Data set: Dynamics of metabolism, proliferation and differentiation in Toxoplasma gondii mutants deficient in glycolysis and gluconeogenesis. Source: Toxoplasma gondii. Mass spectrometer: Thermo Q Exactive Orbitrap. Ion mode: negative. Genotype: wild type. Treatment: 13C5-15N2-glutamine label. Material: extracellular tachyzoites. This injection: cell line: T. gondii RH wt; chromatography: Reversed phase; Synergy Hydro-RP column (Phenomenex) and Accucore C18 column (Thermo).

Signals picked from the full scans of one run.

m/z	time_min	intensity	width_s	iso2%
243.160	15.76	3.3e4	3	-
489.154	15.76	1.5e5	24	-
491.151	15.76	1.3e5	29	-
223.134	15.76	3.7e4	4	-
372.276	15.77	3.4e4	4	-
267.848	15.78	3.5e4	2	-
666.297	15.78	3.4e4	2	-
832.608	15.78	9.3e4	51	-
333.135	15.78	7.2e4	13	-
188.897	15.78	5.9e4	5	-
384.863	15.78	5.0e4	12	-
828.576	15.78	4.7e4	4	-
557.098	15.78	4.2e4	6	-
306.859	15.78	4.1e4	9	-
580.267	15.78	3.7e4	3	-
760.516	15.78	3.7e4	3	-
262.976	15.78	3.4e4	4	-
306.919	15.78	3.3e4	6	-
788.547	15.78	1.1e5	53	-
858.680	15.78	1.0e5	52	-
390.171	15.78	7.0e4	6	-
814.561	15.78	5.5e4	7	-
549.165	15.78	4.9e4	21	-
865.577	15.78	4.5e4	4	-
433.332	15.78	4.3e4	1	-
268.801	15.78	4.0e4	10	-
734.507	15.78	3.8e4	6	-
913.581	15.78	3.5e4	5	-
163.896	15.79	3.5e4	1	-
215.009	15.79	3.4e4	1	-
831.660	15.79	1.2e5	38	-
499.183	15.79	8.8e4	48	-
465.282	15.79	4.6e4	5	-
156.877	15.79	3.2e4	1	-
749.535	15.80	3.5e5	87	-
152.034	15.80	3.3e4	5	-
345.930	15.80	3.3e4	8	-
435.252	15.80	7.6e4	57	-
278.148	15.80	4.5e4	5	-
246.055	15.80	3.8e4	4	-
833.611	15.81	5.6e4	16	-
621.334	15.81	4.9e4	45	-
549.217	15.81	4.7e4	7	-
790.520	15.81	4.4e4	4	-
456.237	15.81	3.3e4	2	-
782.489	15.81	1.0e5	10	-
269.176	15.81	4.5e4	7	-
570.284	15.81	4.3e4	12	-
196.811	15.81	3.4e4	5	-
293.140	15.82	4.8e4	6	-
629.248	15.82	3.9e4	5	-
362.876	15.82	3.6e4	6	-
351.231	15.82	3.5e4	4	-
256.822	15.82	6.2e4	5	-
229.144	15.82	4.1e4	5	-
722.507	15.82	3.8e4	11	-
230.876	15.82	7.0e4	5	-
228.878	15.82	6.5e4	5	-
243.197	15.82	4.9e4	11	-
215.128	15.82	4.1e4	7	-
309.171	15.82	3.4e4	5	-
248.845	15.83	8.7e4	37	-
215.009	15.83	3.8e4	2	-
538.194	15.83	8.8e4	44	-
533.370	15.83	7.4e4	5	-
287.972	15.83	3.4e4	6	-
518.237	15.84	5.7e4	20	-
409.237	15.84	5.7e4	17	-
541.186	15.84	4.5e4	13	-
253.144	15.84	4.2e4	8	-
512.159	15.84	3.9e4	6	-
316.192	15.84	5.2e4	5	-
265.851	15.84	3.5e4	3	-
113.988	15.84	3.4e4	2	-
537.191	15.85	2.9e5	46	-
780.491	15.85	1.5e5	8	-
211.878	15.85	6.0e4	3	-
703.540	15.85	3.3e4	14	-
383.223	15.85	3.7e4	3	-
371.255	15.85	3.6e4	5	-
248.856	15.85	3.4e4	8	-
371.244	15.86	3.5e4	8	-
551.162	15.86	3.6e4	2	-
306.919	15.86	3.5e4	2	-
658.267	15.86	3.9e4	3	-
806.589	15.86	3.9e4	8	-
299.149	15.87	1.1e5	30	-
223.170	15.87	6.6e4	2	-
258.819	15.87	6.4e4	24	-
360.222	15.87	6.1e4	22	-
581.329	15.87	3.5e4	3	-
252.852	15.87	3.4e4	3	-
189.931	15.87	3.3e4	3	-
552.274	15.87	2.7e5	5	-
520.140	15.87	4.6e4	2	-
340.204	15.87	4.5e4	7	-
600.308	15.88	1.4e5	6	-
211.134	15.88	4.3e4	7	-
432.973	15.88	4.1e4	4	-
225.113	15.88	3.4e4	20	-
444.973	15.88	3.5e4	11	-
621.111	15.88	3.4e4	9	-
526.315	15.89	1.1e5	9	-
300.263	15.89	8.5e4	16	-
662.368	15.89	3.4e4	2	-
315.197	15.89	3.3e4	5	-
298.156	15.90	3.6e5	32	-
614.347	15.90	3.5e5	9	-
604.319	15.90	4.3e4	7	-
123.910	15.91	5.9e4	17	-
165.055	15.91	4.7e4	6	-
558.191	15.91	3.5e4	2	-
292.164	15.91	3.4e4	4	-
215.165	15.92	1.7e5	7	-
548.223	15.92	4.5e4	17	-
551.162	15.92	3.4e4	10	-
742.541	15.92	3.3e4	3	-
450.263	15.92	7.7e4	8	-
103.919	15.92	4.0e4	3	-
280.983	15.92	3.3e4	6	-
511.157	15.93	1.5e5	26	-
783.491	15.93	5.4e4	9	-
681.297	15.93	4.5e4	5	-
139.075	15.93	3.8e4	8	-
313.079	15.93	3.7e4	6	-
591.464	15.93	9.1e4	64	-
781.493	15.93	7.3e4	10	-
527.319	15.93	4.2e4	9	-
198.808	15.93	3.6e4	15	-
219.984	15.93	3.4e4	9	-
671.467	15.93	3.4e4	5	-
299.259	15.94	3.4e5	19	-
291.160	15.94	1.4e5	5	-
615.349	15.94	1.0e5	8	-
163.039	15.94	3.5e4	3	-
422.268	15.94	1.4e5	7	-
790.520	15.94	5.8e4	7	-
586.232	15.94	3.4e4	5	-
316.948	15.94	3.4e4	5	-
805.580	15.94	7.4e4	26	-
222.811	15.94	6.1e4	17	-
525.304	15.94	4.8e4	17	-
186.085	15.94	3.8e4	15	-
552.368	15.94	3.5e4	9	-
179.034	15.94	3.4e4	7	-
241.181	15.94	3.3e4	2	-
365.140	15.95	8.5e4	29	-
304.862	15.95	5.7e4	34	-
723.499	15.95	3.8e4	11	-
290.140	15.96	1.3e5	6	-
748.523	15.96	1.2e5	72	-
309.207	15.96	6.1e4	23	-
860.694	15.96	4.6e4	5	-
211.133	15.96	3.5e4	4	-
526.295	15.96	3.3e5	7	-
351.158	15.96	4.3e4	22	-
853.578	15.96	4.1e4	4	-
552.332	15.97	1.6e5	12	-
292.156	15.97	1.1e5	9	-
390.269	15.97	5.4e4	36	-
615.370	15.97	4.3e4	7	-
460.284	15.97	3.4e4	4	-
596.261	15.97	4.1e4	6	-
262.976	15.97	3.8e4	4	-
201.801	15.98	1.7e5	49	-
804.577	15.98	1.4e5	58	-
334.252	15.98	3.6e4	2	-
810.528	15.98	3.4e4	11	-
762.538	15.98	1.5e5	68	-
524.300	15.98	1.4e5	50	-
474.177	15.98	5.6e4	20	-
299.223	15.99	4.1e4	6	-
865.577	15.99	3.9e4	2	-
255.160	15.99	3.4e4	5	-
500.177	15.99	1.8e5	67	-
271.192	15.99	4.3e4	10	-
344.244	15.99	3.9e4	9	-
703.541	15.99	3.7e4	6	-
338.270	16.00	4.5e4	13	-
404.152	16.00	4.0e4	6	-
600.325	16.00	3.5e4	6	-
355.112	16.01	5.4e4	16	-
252.852	16.01	3.5e4	7	-
244.851	16.01	2.8e5	52	-
251.202	16.01	1.6e5	8	-
787.552	16.01	7.4e4	21	-
540.191	16.01	6.8e4	32	-
520.267	16.01	4.0e4	7	-
750.537	16.02	1.5e5	80	-
206.854	16.02	4.2e4	10	-
350.982	16.02	3.3e4	5	-
581.436	16.02	3.2e4	3	-
803.565	16.02	1.1e5	57	-
345.186	16.02	8.4e4	6	-
270.798	16.02	3.8e4	3	-
121.912	16.04	1.2e5	86	-
437.268	16.04	1.1e5	78	-
671.467	16.04	4.1e4	10	-
539.188	16.05	2.1e5	42	-
278.148	16.05	1.1e5	5	-
547.220	16.05	1.1e5	44	-
550.159	16.05	1.0e5	65	-
721.505	16.05	8.3e4	47	-
228.798	16.05	5.5e4	26	-
803.498	16.05	5.4e4	10	-
829.529	16.05	5.4e4	14	-
141.091	16.05	4.5e4	2	-
139.075	16.05	4.0e4	5	-
560.197	16.05	3.5e4	14	-
776.553	16.05	6.9e4	43	-
555.274	16.05	4.1e4	18	-
155.034	16.05	3.8e4	5	-
277.943	16.06	3.4e4	9	-
889.574	16.06	4.6e4	8	-
244.985	16.06	4.1e4	8	-
227.129	16.06	3.6e4	11	-
455.286	16.06	3.5e4	6	-
353.306	16.06	3.5e4	16	-
496.269	16.06	3.4e4	4	-
246.848	16.07	2.3e5	52	-
639.277	16.07	7.2e4	31	-
134.048	16.07	5.1e4	6	-
345.930	16.07	3.4e4	6	-
159.869	16.07	3.1e5	105	-
224.803	16.07	2.8e5	123	-
218.817	16.07	1.6e5	41	-
775.550	16.07	1.2e5	66	-
774.538	16.07	9.7e4	2	-
229.181	16.07	7.6e4	17	-
733.504	16.07	7.2e4	39	-
828.576	16.07	4.4e4	14	-
179.034	16.07	3.4e4	12	-
406.166	16.07	3.4e4	5	-
221.082	16.07	3.3e4	3	-
249.808	16.07	2.2e5	87	-
345.132	16.07	4.7e4	3	-
253.181	16.08	4.2e4	3	-
280.983	16.08	4.1e4	6	-
180.989	16.08	3.3e4	3	-
699.497	16.08	5.5e4	28	-
461.255	16.08	4.2e4	5	-
162.981	16.08	3.2e4	3	-
622.309	16.09	2.8e5	43	-
855.596	16.09	4.2e4	13	-
953.539	16.09	3.7e4	7	-
173.978	16.09	3.3e4	3	-
215.009	16.09	3.9e4	7	-
306.919	16.09	3.8e4	12	-
113.988	16.10	3.9e4	14	-
315.834	16.10	3.7e4	3	-
701.513	16.10	3.4e4	2	-
229.144	16.10	3.4e4	9	-
734.507	16.10	3.3e4	6	-
259.816	16.11	2.3e5	135	-
182.874	16.11	1.7e5	64	-
267.857	16.11	4.0e4	21	-
261.813	16.11	3.9e4	38	-
502.174	16.11	3.4e4	5	-
186.085	16.11	3.3e4	7	-
618.478	16.11	3.3e4	5	-
570.122	16.11	8.2e4	24	-
573.296	16.12	9.4e4	44	-
689.293	16.12	4.4e4	13	-
165.902	16.12	3.4e4	3	-
665.293	16.12	2.4e5	35	-
282.208	16.12	1.2e5	6	-
253.827	16.12	5.7e4	21	-
168.988	16.12	4.2e4	10	-
578.354	16.12	3.8e4	10	-
283.192	16.13	5.7e4	18	-
287.972	16.13	4.5e4	16	-
549.217	16.13	4.1e4	13	-
723.252	16.13	4.1e4	7	-
472.181	16.13	8.6e4	48	-
476.279	16.13	3.9e4	6	-
493.350	16.13	3.9e4	8	-
207.102	16.13	3.6e4	3	-
551.162	16.13	3.6e4	7	-
268.801	16.14	4.6e4	9	-
253.144	16.14	3.2e4	5	-
521.186	16.14	7.1e4	11	-
645.964	16.14	7.0e4	10	-
141.018	16.14	3.3e4	11	-
139.006	16.15	1.3e5	28	-
388.156	16.15	3.4e5	8	-
704.304	16.15	6.9e4	26	-
541.186	16.15	4.0e4	7	-
187.060	16.15	3.3e4	1	-
507.273	16.15	3.3e4	2	-
280.826	16.15	6.4e4	33	-
810.528	16.15	3.7e4	5	-
181.837	16.16	9.4e4	51	-
130.086	16.16	4.1e4	8	-
157.011	16.16	3.8e4	3	-
592.467	16.16	3.9e4	17	-
733.280	16.16	3.8e4	16	-
248.855	16.16	3.5e4	9	-
143.964	16.16	3.3e4	9	-
335.901	16.16	3.3e4	2	-
566.128	16.17	1.7e5	39	-
554.289	16.17	1.4e5	5	-
513.154	16.17	1.0e5	19	-
193.815	16.17	7.5e4	10	-
629.249	16.17	5.0e4	14	-
657.261	16.17	4.9e4	19	-
168.989	16.17	4.2e4	2	-
783.491	16.17	3.8e4	3	-
655.264	16.17	1.3e5	37	-
666.297	16.18	7.9e4	26	-
227.129	16.18	3.6e4	9	-
493.148	16.18	3.5e4	2	-
335.150	16.18	3.3e4	2	-
911.567	16.18	4.6e4	22	-
713.223	16.18	4.0e4	7	-
345.930	16.18	3.5e4	10	-
360.268	16.19	5.4e4	9	-
656.267	16.19	4.8e4	9	-
370.296	16.19	3.4e4	5	-
277.943	16.19	3.3e4	5	-
502.295	16.19	3.2e5	8	-
278.829	16.19	9.1e4	53	-
321.174	16.19	4.5e4	11	-
695.467	16.19	3.8e4	12	-
163.039	16.19	3.8e4	9	-
479.168	16.19	3.6e4	7	-
299.223	16.20	6.5e4	11	-
255.160	16.20	3.7e4	5	-
503.298	16.20	9.6e4	7	-
479.323	16.20	9.2e4	27	-
280.983	16.21	3.4e4	9	-
255.197	16.22	4.5e4	3	-
316.739	16.22	6.2e4	17	-
219.984	16.23	3.6e4	8	-
125.023	16.23	3.3e4	8	-
671.466	16.23	3.3e4	5	-
297.207	16.23	8.3e4	8	-
179.879	16.23	5.3e4	31	-
448.284	16.23	4.4e4	5	-
253.181	16.23	3.3e4	2	-
913.581	16.23	3.5e4	19	-
139.006	16.24	1.6e5	2	-
153.018	16.24	4.1e4	3	-
285.244	16.24	8.5e4	10	-
837.542	16.24	7.4e4	61	-
701.558	16.24	7.1e4	14	-
341.244	16.24	6.7e4	5	-
722.508	16.24	4.1e4	4	-
166.050	16.24	3.6e4	3	-
158.081	16.24	3.6e4	12	-
239.067	16.25	1.3e5	6	-
295.228	16.25	8.3e4	7	-
829.530	16.25	4.3e4	6	-
314.047	16.25	3.5e4	11	-
953.539	16.26	3.6e4	3	-
562.958	16.26	5.2e4	14	-
534.357	16.26	3.9e4	24	-
537.257	16.27	1.1e5	8	-
253.144	16.27	3.4e4	8	-
640.322	16.27	3.9e4	3	-
606.238	16.27	3.4e4	3	-
672.228	16.27	3.2e4	2	-
303.215	16.27	1.2e5	5	-
510.237	16.27	8.5e4	7	-
648.325	16.27	4.8e4	8	-
183.102	16.27	3.7e4	2	-
695.467	16.27	3.4e4	7	-
609.305	16.27	3.3e4	2	-
305.222	16.28	2.0e5	6	-
520.266	16.28	1.2e5	9	-
515.300	16.28	4.9e4	2	-
304.219	16.28	2.0e5	5	-
538.250	16.28	1.1e5	6	-
299.202	16.28	1.1e5	5	-
179.840	16.28	1.0e5	63	-
307.229	16.28	1.0e5	5	-
302.212	16.28	6.8e4	5	-
567.131	16.28	6.3e4	15	-
643.252	16.28	6.0e4	5	-
615.273	16.28	4.4e4	2	-
563.272	16.28	3.8e4	5	-
553.335	16.28	3.6e4	7	-
528.310	16.29	2.2e5	8	-
306.225	16.29	1.8e5	5	-
585.292	16.29	1.6e5	7	-
492.346	16.29	8.8e4	46	-
591.351	16.29	6.1e4	9	-
957.597	16.29	4.3e4	2	-
578.222	16.29	4.3e4	5	-
243.160	16.29	4.2e4	3	-
944.942	16.29	4.0e4	13	-
255.233	16.29	3.6e4	11	-
139.006	16.29	1.7e5	5	-
281.248	16.29	8.5e4	11	-
300.205	16.29	4.5e4	3	-
514.305	16.29	4.2e4	3	-
301.209	16.29	3.8e4	3	-
394.976	16.29	3.6e4	4	-
536.253	16.30	3.4e5	7	-
604.241	16.30	8.9e4	7	-
614.269	16.30	8.1e4	9	-
